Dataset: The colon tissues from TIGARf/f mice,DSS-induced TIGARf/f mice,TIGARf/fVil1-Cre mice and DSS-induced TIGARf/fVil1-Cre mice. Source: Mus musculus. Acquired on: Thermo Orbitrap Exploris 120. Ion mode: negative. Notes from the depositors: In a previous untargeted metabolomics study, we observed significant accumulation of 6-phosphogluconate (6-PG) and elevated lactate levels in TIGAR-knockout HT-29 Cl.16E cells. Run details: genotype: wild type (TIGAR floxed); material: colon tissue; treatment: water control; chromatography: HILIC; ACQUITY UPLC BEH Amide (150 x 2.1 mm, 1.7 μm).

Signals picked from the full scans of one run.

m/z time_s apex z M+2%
217.0721 59 8.9e5 - -
417.2500 59 8.3e5 - -
224.0279 59 7.0e5 - -
822.5263 59 6.7e5 - -
421.1534 59 5.5e5 - -
234.1499 59 5.4e5 - -
558.4095 59 5.2e5 - -
410.2211 59 5.1e5 - -
428.2175 59 4.8e5 - -
714.4526 59 4.7e5 - -
156.9908 59 4.6e5 - -
383.1556 59 4.4e5 - -
171.8853 59 3.8e5 - -
445.2809 59 3.5e5 - -
510.3338 59 2.8e5 - -
84.9906 59 2.6e5 - -
166.9937 59 2.4e5 - -
287.1407 59 2.3e5 - -
555.3185 59 2.1e5 - -
285.1341 59 8.0e5 - -
557.4060 59 7.3e5 - -
526.2809 59 7.1e5 - -
700.4365 59 6.4e5 - -
305.1590 59 5.9e5 - -
401.0896 59 5.0e5 - -
726.5078 59 4.5e5 - -
91.0301 59 4.0e5 - -
423.1614 59 3.7e5 - -
255.1237 59 3.5e5 - -
241.0565 59 3.4e5 - -
136.8917 59 2.8e5 - -
489.1901 59 6.4e5 - -
225.0252 59 5.8e5 - -
710.4762 59 5.4e5 - -
908.4080 59 5.3e5 - -
418.1047 59 5.0e5 - -
259.9867 59 5.0e5 - -
173.9866 59 3.8e5 - -
194.0822 59 3.6e5 - -
225.1109 59 3.5e5 - -
176.9063 59 2.9e5 - -
299.0263 59 2.8e5 - -
268.1301 59 2.5e5 - -
259.8133 60 8.6e5 - -
248.1654 60 7.9e5 - -
261.8128 60 6.7e5 - -
513.3100 60 5.4e5 - -
461.2904 60 5.6e5 - -
716.3650 60 5.3e5 1 -
183.0128 60 4.9e5 - -
136.9992 60 4.6e5 - -
659.3411 60 3.1e5 - -
360.7141 60 3.0e5 - -
242.9665 60 2.8e5 - -
295.8388 60 2.5e5 - -
227.9503 60 2.2e5 - -
475.1745 60 5.4e5 1 -
413.2457 60 3.3e5 - -
213.0153 60 3.2e5 - -
409.1450 60 3.2e5 - -
349.2050 60 2.5e5 - -
369.1266 60 2.1e5 - -
413.2903 60 6.7e5 - -
157.0238 60 5.4e5 - -
259.1190 60 4.5e5 - -
403.1945 60 3.6e5 - -
172.9579 60 3.5e5 - -
243.0145 60 3.5e5 - -
275.0230 60 3.1e5 - -
191.1078 60 2.0e5 - -
102.0098 60 1.3e5 - -
372.2747 60 1.3e5 - -
412.1196 60 1.3e5 - -
360.1544 61 4.7e5 - -
177.0921 61 3.9e5 - -
440.1595 61 3.9e5 - -
154.9474 61 2.7e5 - -
124.0016 61 2.6e5 - -
724.6461 61 2.0e5 - -
361.1496 61 1.7e5 - -
701.6043 61 1.7e5 - -
698.6297 61 1.6e5 - -
508.2807 61 1.2e5 - -
179.0713 61 7.1e5 - -
200.0119 61 7.1e5 - -
160.9566 61 6.6e5 - -
162.9536 61 4.2e5 - -
166.0510 61 4.0e5 - -
202.0090 61 2.7e5 - -
413.1964 61 2.6e5 - -
371.1529 61 1.9e5 - -
507.3688 61 1.5e5 - -
165.0920 61 1.4e5 - -
213.9638 61 3.7e5 - -
642.2256 61 3.2e5 - -
558.2035 61 2.6e5 - -
524.3223 61 2.0e5 - -
163.0765 61 1.9e5 - -
669.2784 61 1.9e5 - -
159.9392 61 1.2e5 - -
557.2016 62 4.2e5 - -
382.1299 62 3.2e5 - -
370.9836 62 2.6e5 - -
559.1988 62 2.3e5 - -
461.1590 62 2.3e5 - -
444.3112 62 1.8e5 - -
412.3426 62 1.7e5 - -
382.2959 62 1.5e5 - -
384.3115 62 1.4e5 - -
563.2350 62 1.3e5 - -
336.9098 62 1.3e5 - -
123.0088 62 1.3e5 - -
617.5107 62 1.2e5 - -
169.0870 62 4.0e5 - -
155.0714 62 2.3e5 - -
557.3365 62 2.2e5 - -
125.0972 62 1.9e5 - -
304.2281 62 1.9e5 - -
111.0200 62 1.6e5 - -
551.0323 62 1.3e5 - -
614.5361 62 1.2e5 - -
241.0871 62 9.0e5 1 -
161.0357 62 1.6e5 - -
641.0905 62 1.3e5 - -
180.0312 62 1.2e5 - -
351.1216 62 1.2e5 - -
227.9973 62 1.2e5 - -
385.1652 62 7.3e5 1 -
243.1026 62 6.6e5 1 -
152.0353 62 5.7e5 - -
397.2591 62 3.5e5 - -
534.1978 62 2.6e5 - -
373.0448 62 1.8e5 - -
72.5896 62 1.4e5 - -
419.2385 62 1.3e5 - -
202.9655 62 1.3e5 - -
115.0401 62 1.2e5 - -
379.2484 63 3.3e5 - -
166.0404 63 3.0e5 - -
183.0047 63 2.3e5 - -
735.3043 63 2.1e5 - -
377.1389 63 2.1e5 - -
271.1552 63 1.9e5 - -
402.9995 63 1.4e5 - -
449.1734 63 9.8e5 1 30
697.1772 63 9.5e5 1 8
317.1610 63 3.6e5 - -
479.2833 63 3.5e5 - -
680.1617 63 3.1e5 1 -
700.1516 63 2.6e5 - -
291.0909 63 2.4e5 - -
459.2018 63 2.4e5 - -
217.9605 63 2.3e5 - -
281.1429 63 2.0e5 - -
149.0609 63 1.9e5 - -
283.0613 63 1.8e5 - -
195.8552 63 1.2e5 - -
514.3498 63 1.1e5 - -
529.3048 63 6.7e5 1 -
323.1687 63 3.9e5 1 -
240.1030 63 2.9e5 - -
218.8765 63 2.2e5 - -
358.9456 63 2.2e5 - -
669.4379 63 2.1e5 - -
190.8593 63 2.0e5 - -
435.1511 63 1.9e5 - -
144.8664 63 1.6e5 - -
339.2900 63 1.6e5 - -
496.3834 63 1.5e5 - -
440.9487 63 1.4e5 - -
242.1761 63 1.4e5 - -
146.8635 63 1.2e5 - -
355.1577 63 4.4e5 1 -
185.1547 63 2.9e5 - -
297.2799 63 2.8e5 - -
227.1077 63 2.6e5 - -
170.0281 63 1.8e5 - -
379.2961 63 1.3e5 - -
244.9654 63 1.3e5 - -
116.9725 64 1.8e5 - -
125.0609 64 1.7e5 - -
601.3623 64 1.2e5 - -
428.1700 64 4.6e5 1 -
475.2615 64 3.6e5 1 -
421.1408 64 3.0e5 - -
179.0238 64 2.4e5 - -
333.1561 64 2.4e5 - -
168.0302 64 2.3e5 - -
229.0905 64 2.1e5 - -
299.0063 64 2.0e5 - -
439.3175 64 1.9e5 - -
489.2777 64 1.7e5 - -
437.1616 64 1.4e5 - -
283.1105 64 6.7e5 1 -
203.0819 64 4.1e5 - -
96.9601 64 3.6e5 - -
385.2356 64 3.5e5 1 -
343.9687 64 3.5e5 - -
283.1374 64 3.4e5 - -
264.0125 64 2.1e5 - -
385.3106 64 2.0e5 - -
235.0828 64 1.5e5 - -
559.2918 64 1.4e5 - -
269.2123 64 1.4e5 - -
433.3164 64 1.4e5 - -
144.0455 65 4.4e5 - -
340.9943 65 3.7e5 - -
365.3420 65 7.5e5 1 -
448.1739 65 5.7e5 - -
428.1851 65 5.5e5 1 -
485.0771 65 5.4e5 1 62
361.3111 65 3.5e5 - -
421.1556 65 3.4e5 - -
208.0728 65 3.1e5 - -
291.2330 65 1.5e5 - -
256.1168 65 1.5e5 - -
447.0638 65 1.4e5 - -
430.3534 65 1.3e5 - -
153.0227 65 7.7e5 - -
573.3315 65 3.4e5 - -
328.7643 65 2.8e5 - -
488.1194 65 2.8e5 - -
258.0229 65 1.7e5 - -
481.0906 65 1.7e5 - -
469.0291 65 1.6e5 - -
225.0078 65 1.1e5 - -
324.1065 65 8.3e5 - -
154.0635 65 6.9e5 - -
363.3264 65 5.2e5 1 -
101.0608 65 4.5e5 - -
351.3262 65 3.8e5 - -
439.2831 65 3.5e5 1 -
441.2994 65 3.1e5 - -
330.7622 65 2.8e5 - -
182.0585 65 2.8e5 - -
297.2436 65 2.4e5 - -
403.1342 65 2.3e5 - -
225.0252 65 1.6e5 - -
224.0277 65 1.3e5 - -
209.0204 65 1.1e5 - -
343.1909 66 6.8e5 1 -
419.3139 66 4.2e5 1 -
167.1441 66 3.1e5 - -
339.3271 66 2.7e5 - -
470.1814 66 2.5e5 1 -
574.4509 66 2.0e5 - -
717.6001 66 1.5e5 - -
501.3194 66 1.3e5 - -
150.0019 66 4.5e5 - -
415.2840 66 3.5e5 - -
437.2669 66 2.2e5 - -
148.0404 66 2.2e5 - -
577.2737 66 2.2e5 - -
417.2988 66 2.0e5 - -
135.9710 66 1.2e5 - -
416.2414 66 7.5e5 1 -
495.2702 66 6.5e5 1 -
201.0255 66 5.8e5 - -
429.2407 66 4.3e5 - -
497.3283 66 1.8e5 - -
325.3114 66 1.7e5 - -
269.1223 66 1.6e5 - -
228.2050 66 1.2e5 - -
146.0247 66 1.1e5 - -
217.0174 67 6.9e5 - -
393.2986 67 5.4e5 - -
236.9711 67 4.3e5 - -
199.1703 67 3.9e5 - -
319.2641 67 3.2e5 - -
323.2956 67 3.0e5 - -
473.2847 67 2.8e5 - -
394.2570 67 2.4e5 - -
232.9246 67 2.3e5 - -
201.9062 67 1.6e5 - -
121.9441 67 1.2e5 - -
316.9214 67 1.1e5 - -
219.1058 67 9.7e5 - -
469.2545 67 6.4e5 - -
213.1860 67 5.1e5 - -
659.5008 67 2.9e5 - -
257.1395 67 2.8e5 - -
392.2419 67 2.8e5 - -
157.1234 67 2.7e5 - -
163.0400 67 2.7e5 - -
211.1704 67 2.5e5 - -
317.2490 67 1.6e5 - -
251.0960 67 7.4e5 - -
403.2252 67 7.2e5 - -
237.1859 67 3.8e5 - -
119.9470 67 3.7e5 - -
484.3025 67 1.6e5 - -
443.3559 67 7.8e5 - -
366.2255 67 6.4e5 1 -
379.2256 67 6.3e5 - -
635.5008 67 6.0e5 - -
467.2386 67 5.8e5 - -
613.5164 67 5.4e5 - -
346.2358 67 4.4e5 - -
129.0557 67 4.3e5 - -
93.0207 67 3.4e5 - -
293.2487 67 2.9e5 - -
401.2354 67 2.9e5 - -
617.3578 67 2.3e5 - -
447.2703 68 9.8e5 1 -
625.4605 68 9.3e5 1 -
482.2867 68 8.3e5 - -
261.0438 68 6.4e5 - -
75.8088 68 5.1e5 - -
605.4909 68 5.1e5 - -
441.2522 68 4.7e5 - -
404.1840 68 4.5e5 - -
711.4546 68 4.4e5 - -
655.4706 68 4.0e5 - -
236.0966 68 4.0e5 - -
669.5046 68 3.7e5 - -
603.4755 68 3.6e5 - -
223.0723 68 3.2e5 - -
159.0564 68 3.2e5 - -
421.2985 68 3.0e5 - -
450.2442 68 2.6e5 - -
461.2231 68 2.6e5 - -
187.0513 68 9.0e5 - -
361.1910 68 8.7e5 - -
70.8166 68 7.9e5 - -
671.5203 68 7.1e5 - -
373.0445 68 7.0e5 - -
341.2222 68 6.2e5 - -
713.4659 68 4.8e5 - -
403.2881 68 4.2e5 - -
73.0295 68 4.2e5 - -
317.1611 68 4.1e5 - -
377.2359 68 4.1e5 - -
399.2175 68 4.0e5 - -
288.9955 68 3.1e5 - -
70.3126 68 2.9e5 - -
183.1390 68 2.8e5 - -
489.3247 68 2.7e5 - -
371.2201 68 2.7e5 - -
139.1129 68 8.0e5 - -
241.1445 68 3.6e5 - -
427.2849 68 3.2e5 - -
236.1055 68 2.9e5 - -
653.4544 69 8.8e5 - -
583.4704 69 4.8e5 - -
351.2510 69 4.4e5 - -
314.0306 69 9.0e5 - -
223.1341 69 5.4e5 - -
383.2206 69 4.8e5 - -
364.2100 69 4.4e5 - -
499.3578 69 2.6e5 - -
557.4544 69 9.2e5 - -
559.4707 69 6.5e5 - -
643.4892 69 4.4e5 - -
224.1419 69 4.2e5 - -
397.2223 69 2.3e5 - -
178.0510 69 5.3e5 - -
627.4129 69 4.7e5 - -
393.2274 69 3.8e5 - -
257.1389 69 3.3e5 - -
132.8679 69 2.1e5 - -
299.0267 70 8.8e5 - -
628.4121 70 4.7e5 - -
893.6798 70 4.4e5 - -
691.5977 70 4.3e5 - -
324.2154 70 2.5e5 - -
189.0041 70 9.2e5 - -
531.4389 70 9.1e5 - -
243.0697 70 8.8e5 - -
631.4322 70 8.6e5 1 -
145.0143 70 8.5e5 - -
335.2206 70 8.1e5 - -
313.1916 70 7.8e5 - -
609.4410 70 7.4e5 - -
432.1926 70 7.0e5 1 -
375.2568 70 6.6e5 - -
461.2933 70 5.2e5 - -
393.2669 70 4.4e5 - -
315.1884 70 4.1e5 - -
356.1837 70 4.0e5 - -
686.4348 70 3.9e5 - -
431.1946 70 3.8e5 - -
181.0506 70 3.3e5 - -
663.5690 70 3.2e5 - -
437.1433 70 3.2e5 - -
359.2208 70 2.7e5 - -
478.3649 70 2.1e5 - -
422.2134 70 7.8e5 - -
216.0150 70 6.5e5 - -
697.4604 70 5.4e5 1 -
685.4312 70 5.4e5 - -
827.6503 70 3.0e5 - -
239.2018 71 7.0e5 - -
413.2214 71 6.6e5 1 -
407.2433 71 6.1e5 - -
489.2127 71 5.7e5 - -
185.1546 71 5.4e5 - -
519.4387 71 5.1e5 - -
435.2130 71 3.2e5 - -
501.2417 71 6.1e5 - -
251.2019 71 5.9e5 - -
